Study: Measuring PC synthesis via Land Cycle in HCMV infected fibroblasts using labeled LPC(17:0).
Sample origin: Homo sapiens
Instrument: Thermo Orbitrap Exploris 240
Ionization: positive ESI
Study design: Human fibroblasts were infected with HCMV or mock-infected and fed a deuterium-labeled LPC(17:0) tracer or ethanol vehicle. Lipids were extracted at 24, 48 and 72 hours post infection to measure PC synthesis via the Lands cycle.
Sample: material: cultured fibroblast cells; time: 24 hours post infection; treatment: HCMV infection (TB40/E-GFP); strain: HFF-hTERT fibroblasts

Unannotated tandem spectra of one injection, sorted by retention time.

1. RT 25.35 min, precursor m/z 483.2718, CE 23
peak_mz             relative abundance
54.956              161
125.000             140
202.078             1000
246.118             162
289.237             161

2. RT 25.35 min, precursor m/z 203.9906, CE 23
peak_mz             relative abundance
202.077             590
203.991             1000

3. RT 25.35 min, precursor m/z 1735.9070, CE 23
peak_mz             relative abundance
185.509             199
202.078             1000
209.554             208
250.856             222
377.883             229
404.181             248
1178.723            227
1345.197            235

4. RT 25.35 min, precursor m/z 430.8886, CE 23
peak_mz             relative abundance
65.062              279
88.899              291
202.078             1000
255.761             239
361.027             680

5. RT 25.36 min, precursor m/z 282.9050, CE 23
peak_mz             relative abundance
62.902              227
78.969              211
91.116              193
166.090             253
170.900             221
176.992             257
202.078             1000
278.721             222

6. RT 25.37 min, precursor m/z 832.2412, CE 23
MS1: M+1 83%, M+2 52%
peak_mz             relative abundance
202.078             168
221.085             91
239.096             166
281.051             126
283.989             55
299.062             267
355.070             1000
356.071             71
369.028             57
391.995             58
415.038             140
429.089             133
503.108             101

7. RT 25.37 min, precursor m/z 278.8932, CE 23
peak_mz             relative abundance
78.990              248
82.055              282
134.004             283
169.088             292
181.890             268
202.078             1000

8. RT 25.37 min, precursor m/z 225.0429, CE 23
peak_mz             relative abundance
202.078             1000
203.081             182
219.026             175
225.043             899

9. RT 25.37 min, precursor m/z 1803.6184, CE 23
peak_mz             relative abundance
157.353             290
167.236             279
202.078             1000
207.264             263
247.059             328
293.092             314
382.431             312
397.501             307
435.362             294
438.284             307
728.028             297
1015.789            342
1393.524            293
1393.736            289
1499.231            325
1591.497            313
1591.762            339

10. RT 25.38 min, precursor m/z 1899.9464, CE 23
peak_mz             relative abundance
200.402             337
202.078             1000
208.270             325
234.864             311
241.004             278
243.627             302
245.202             314
281.190             309
281.615             284
329.505             323
365.954             305
703.171             310
1335.147            364
1878.561            354

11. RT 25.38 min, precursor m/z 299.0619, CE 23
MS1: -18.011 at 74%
peak_mz             relative abundance
52.899              330
202.078             1000
299.062             582

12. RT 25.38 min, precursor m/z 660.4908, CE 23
peak_mz             relative abundance
81.044              217
101.961             230
202.078             1000
274.026             209
368.095             233
386.865             210
461.755             217
500.307             233
583.268             219
585.908             240

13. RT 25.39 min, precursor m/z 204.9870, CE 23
peak_mz             relative abundance
62.988              82
88.978              245
102.973             95
152.868             86
158.155             103
183.111             89
188.946             87
192.878             97
202.078             542
204.987             1000

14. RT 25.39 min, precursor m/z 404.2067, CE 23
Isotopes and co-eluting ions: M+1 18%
peak_mz             relative abundance
50.915              161
58.002              202
66.957              159
78.077              187
82.884              177
202.078             1000
270.985             166
288.983             157
332.354             180
354.943             188

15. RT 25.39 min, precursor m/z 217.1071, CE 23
peak_mz             relative abundance
62.923              194
70.998              151
155.070             266
174.950             168
200.103             149
202.078             878
217.106             1000

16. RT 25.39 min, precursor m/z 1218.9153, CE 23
peak_mz             relative abundance
202.078             1000
267.731             194
333.656             164
409.914             215
952.394             211

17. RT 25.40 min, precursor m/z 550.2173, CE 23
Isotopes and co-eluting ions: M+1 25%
peak_mz             relative abundance
59.988              163
65.006              169
109.022             223
202.077             1000
227.068             174

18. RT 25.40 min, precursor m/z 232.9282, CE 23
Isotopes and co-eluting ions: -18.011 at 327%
peak_mz             relative abundance
50.923              227
63.966              261
69.075              238
100.893             278
202.078             1000
214.916             270

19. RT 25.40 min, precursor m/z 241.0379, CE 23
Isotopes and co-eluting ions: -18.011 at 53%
peak_mz             relative abundance
71.881              230
175.949             173
202.078             1000
225.162             170
241.038             332

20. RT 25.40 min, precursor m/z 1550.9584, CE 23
peak_mz             relative abundance
166.375             208
202.078             1000
275.890             228
293.072             221
633.648             224
906.459             246
917.060             287
1236.788            252

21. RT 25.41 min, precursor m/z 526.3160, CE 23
peak_mz             relative abundance
102.116             250
102.129             243
145.919             210
182.919             252
202.078             1000
203.084             227
327.101             218
416.715             229
509.614             233

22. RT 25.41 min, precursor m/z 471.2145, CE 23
peak_mz             relative abundance
168.189             169
202.078             831
211.068             206
243.057             178
314.212             153
331.722             161
447.533             157
460.716             225
471.214             1000

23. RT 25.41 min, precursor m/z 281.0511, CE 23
peak_mz             relative abundance
75.900              209
105.887             220
202.078             1000
281.051             450

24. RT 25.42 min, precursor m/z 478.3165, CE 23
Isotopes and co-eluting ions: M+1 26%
peak_mz             relative abundance
56.024              154
64.043              167
81.935              164
121.872             159
183.181             189
202.078             1000
206.177             170
216.148             162
233.234             166
246.173             163
300.323             179
466.060             171

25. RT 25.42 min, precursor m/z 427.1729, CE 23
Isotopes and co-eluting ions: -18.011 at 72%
peak_mz             relative abundance
59.970              130
89.084              129
107.994             146
124.085             138
169.206             152
172.829             152
178.939             132
202.077             676
225.884             149
241.923             160
427.173             1000

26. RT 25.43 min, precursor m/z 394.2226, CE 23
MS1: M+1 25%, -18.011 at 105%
peak_mz             relative abundance
190.173             228
202.078             1000
203.082             234
224.052             210
302.044             195
304.798             206
326.907             216

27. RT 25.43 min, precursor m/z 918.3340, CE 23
peak_mz             relative abundance
202.078             1000
258.719             260
348.256             267
654.115             324
660.554             262
856.685             252

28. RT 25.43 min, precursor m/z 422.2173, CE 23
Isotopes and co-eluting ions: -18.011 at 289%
peak_mz             relative abundance
169.208             205
172.879             223
202.077             1000
203.085             233
238.733             188
291.060             202
338.086             196
354.102             208
357.046             195
377.033             239

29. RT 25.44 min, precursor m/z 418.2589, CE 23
peak_mz             relative abundance
65.061              179
76.038              227
93.034              192
108.903             188
183.201             234
202.078             1000
289.930             185

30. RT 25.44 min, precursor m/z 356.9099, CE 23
peak_mz             relative abundance
202.077             1000
287.009             182

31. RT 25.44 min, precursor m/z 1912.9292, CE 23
peak_mz             relative abundance
181.719             240
202.078             1000
264.559             228
268.231             262
825.928             283
1850.766            282

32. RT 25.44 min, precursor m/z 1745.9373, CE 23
peak_mz             relative abundance
168.555             283
171.480             309
179.374             322
187.495             274
202.078             1000
262.088             276
290.699             248
425.241             286
473.097             309
518.151             289
549.424             281
1585.589            305

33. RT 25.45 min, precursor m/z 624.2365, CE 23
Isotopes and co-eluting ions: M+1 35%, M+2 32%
peak_mz             relative abundance
69.915              206
82.114              215
119.029             198
139.860             204
139.991             200
195.918             198
202.078             1000
232.973             228
240.930             190
540.756             235
608.634             213

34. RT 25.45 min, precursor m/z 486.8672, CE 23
peak_mz             relative abundance
119.931             219
148.089             202
201.956             234
202.078             1000
214.795             206
224.965             210
250.194             263
404.197             265

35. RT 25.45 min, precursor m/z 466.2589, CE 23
peak_mz             relative abundance
66.959              173
156.812             193
157.082             198
202.078             1000
266.819             216
342.291             199

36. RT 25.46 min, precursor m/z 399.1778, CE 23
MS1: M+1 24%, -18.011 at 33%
peak_mz             relative abundance
76.030              22
84.007              21
123.980             21
161.065             22
202.078             118
208.209             21
224.006             21
243.247             21
283.825             23
296.225             23
305.158             22
316.251             24
399.178             1000

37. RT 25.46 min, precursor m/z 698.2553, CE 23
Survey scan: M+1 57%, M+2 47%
peak_mz             relative abundance
80.948              370
202.077             707
221.085             638
225.043             368
239.095             1000
262.150             331
295.103             802
313.115             393
335.843             348
369.122             927
513.168             341

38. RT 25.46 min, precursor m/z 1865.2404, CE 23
peak_mz             relative abundance
202.078             1000
231.176             202
274.940             212
296.019             202
409.891             182
440.866             197
513.679             200
830.838             220
1538.036            247
1648.355            234
1849.359            289

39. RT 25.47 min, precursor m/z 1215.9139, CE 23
peak_mz             relative abundance
140.994             172
202.078             1000
203.082             205
252.190             174
502.411             184

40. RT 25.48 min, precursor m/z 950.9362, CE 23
peak_mz             relative abundance
107.967             191
108.136             151
202.078             1000
203.085             167
205.261             150
312.922             176
704.989             158
823.736             158

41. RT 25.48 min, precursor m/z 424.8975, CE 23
peak_mz             relative abundance
111.151             217
202.078             1000
225.020             246
231.227             219

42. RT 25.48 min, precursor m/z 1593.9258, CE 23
peak_mz             relative abundance
202.077             1000
232.204             419
519.996             459
657.906             481
877.439             549
946.588             438
1024.407            505
1034.842            449

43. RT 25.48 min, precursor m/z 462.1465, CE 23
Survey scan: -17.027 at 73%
peak_mz             relative abundance
202.078             1000
281.729             197
293.135             189
321.064             205
381.102             235
441.927             223

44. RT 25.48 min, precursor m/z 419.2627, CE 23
peak_mz             relative abundance
169.031             172
202.078             1000
203.082             219
222.989             177
350.894             312
395.140             182

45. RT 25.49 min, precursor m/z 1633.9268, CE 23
peak_mz             relative abundance
156.589             189
157.144             202
202.078             1000
210.729             187
279.910             204

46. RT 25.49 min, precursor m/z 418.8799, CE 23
peak_mz             relative abundance
80.058              173
202.077             1000
203.082             225
282.973             220
344.132             215

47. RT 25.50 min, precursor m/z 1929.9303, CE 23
peak_mz             relative abundance
163.346             425
166.516             473
202.078             1000
216.578             452
253.763             503
308.950             509
458.527             579
489.832             512
581.235             477
728.817             524
748.739             445
1769.663            519

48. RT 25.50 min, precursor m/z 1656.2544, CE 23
peak_mz             relative abundance
153.790             250
202.078             1000
240.681             251
308.822             237
415.435             278
718.993             301
946.713             275

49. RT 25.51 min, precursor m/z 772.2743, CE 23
peak_mz             relative abundance
80.948              211
184.099             244
186.776             232
202.078             1000
203.083             196
239.095             396
374.396             256
484.802             214
497.716             252
544.708             202
550.959             214
748.359             212

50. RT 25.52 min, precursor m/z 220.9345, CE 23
peak_mz             relative abundance
88.978              312
90.977              1000
174.203             168
200.861             196
202.078             942

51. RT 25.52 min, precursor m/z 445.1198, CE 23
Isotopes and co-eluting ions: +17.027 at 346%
peak_mz             relative abundance
67.929              193
146.188             187
174.870             193
202.078             1000
213.897             186
228.098             198
343.349             194
359.029             405
363.822             191
381.145             202
391.848             205
431.506             212
436.511             191

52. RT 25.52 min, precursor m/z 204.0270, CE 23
peak_mz             relative abundance
60.968              109
64.021              115
101.973             143
202.078             548
204.027             1000

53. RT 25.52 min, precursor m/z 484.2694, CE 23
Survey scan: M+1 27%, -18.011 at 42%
peak_mz             relative abundance
53.988              264
54.941              226
191.017             293
202.078             1000
280.092             228
463.308             261
484.275             579

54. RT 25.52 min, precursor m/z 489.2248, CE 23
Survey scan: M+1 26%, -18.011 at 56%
peak_mz             relative abundance
67.039              58
86.873              53
194.801             68
202.077             331
258.795             73
381.248             60
414.680             73
489.224             1000

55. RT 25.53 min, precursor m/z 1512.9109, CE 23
peak_mz             relative abundance
202.078             1000
257.282             237
267.212             225
351.046             211
380.023             258
380.263             224
464.093             242
1099.547            250
1124.272            313

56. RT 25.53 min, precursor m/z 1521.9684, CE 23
peak_mz             relative abundance
167.310             201
182.998             195
202.032             178
202.078             1000
202.651             190
203.082             235
218.601             207
254.436             179
532.801             175
570.380             205
590.738             203
638.937             179
1294.449            211
1322.562            224
1521.969            697

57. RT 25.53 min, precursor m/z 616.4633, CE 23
peak_mz             relative abundance
81.020              225
202.078             1000
225.988             260
372.690             247
394.810             235
590.676             251

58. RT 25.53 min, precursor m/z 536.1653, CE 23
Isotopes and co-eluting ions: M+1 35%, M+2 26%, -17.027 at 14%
peak_mz             relative abundance
202.078             934
246.040             203
257.906             252
264.838             195
281.051             295
299.062             1000
415.037             439
463.392             190
503.108             341

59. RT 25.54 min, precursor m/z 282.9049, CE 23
peak_mz             relative abundance
83.884              168
202.078             1000

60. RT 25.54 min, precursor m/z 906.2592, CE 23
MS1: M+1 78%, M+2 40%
peak_mz             relative abundance
202.078             1000
225.184             217
294.248             196
355.071             568
429.089             617
705.025             190

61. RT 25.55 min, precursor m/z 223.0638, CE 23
peak_mz             relative abundance
166.977             86
202.078             559
223.064             1000

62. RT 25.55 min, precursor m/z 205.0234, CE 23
peak_mz             relative abundance
88.978              222
108.874             99
119.088             93
122.092             104
198.898             97
202.078             433
205.023             1000

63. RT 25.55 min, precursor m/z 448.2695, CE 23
peak_mz             relative abundance
120.005             229
182.851             177
202.078             1000
203.081             284
294.816             172
441.986             166
